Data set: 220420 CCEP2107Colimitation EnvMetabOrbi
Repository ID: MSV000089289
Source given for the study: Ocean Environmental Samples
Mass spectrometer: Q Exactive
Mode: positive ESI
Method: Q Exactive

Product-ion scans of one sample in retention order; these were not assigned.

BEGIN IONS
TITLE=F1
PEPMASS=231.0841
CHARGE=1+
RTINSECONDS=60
83.0493 2
84.0445 1
111.0443 3
112.0757 2
112.0872 2
128.0705 2
140.0705 2
186.1275 2
199.0580 3
213.0681 2
213.1026 2
213.1240 3
214.1223 2
231.0843 100
END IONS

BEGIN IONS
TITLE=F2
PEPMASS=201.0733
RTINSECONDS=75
95.0494 7
95.0857 6
97.0650 5
98.0604 5
109.0653 6
123.0810 5
128.1433 9
155.0708 4
156.1024 7
158.0718 6
177.9567 4
183.0562 5
184.0975 5
201.0741 100
END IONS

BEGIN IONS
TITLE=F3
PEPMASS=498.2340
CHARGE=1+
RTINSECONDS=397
83.0494 44
109.0649 52
119.0856 50
135.0803 45
149.0962 45
385.1632 60
399.1776 57
403.1758 62
417.1902 73
431.1676 60
435.2032 48
445.1792 78
463.1940 100
481.2068 55
END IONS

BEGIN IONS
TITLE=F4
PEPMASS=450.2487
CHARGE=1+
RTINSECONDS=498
95.0494 32
171.1170 31
337.1804 32
355.1928 39
369.2069 48
383.1873 39
387.2206 43
397.1990 45
401.1490 34
401.2016 46
415.1713 34
415.2153 72
433.2299 60
450.2519 100
END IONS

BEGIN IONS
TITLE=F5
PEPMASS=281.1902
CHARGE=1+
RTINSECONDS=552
95.0857 44
107.0858 49
119.0858 71
121.1013 47
133.1013 46
147.0807 48
175.1118 43
179.1070 80
189.1279 44
217.1590 89
235.1690 53
245.1541 60
263.1650 51
281.1930 100
END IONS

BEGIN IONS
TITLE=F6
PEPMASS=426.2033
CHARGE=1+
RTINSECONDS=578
81.0701 17
105.0700 17
119.0858 20
145.1013 18
147.1170 26
161.0962 18
169.1011 17
187.1119 17
210.1854 19
211.1890 24
219.1380 15
355.1171 16
411.1798 21
426.2029 100
END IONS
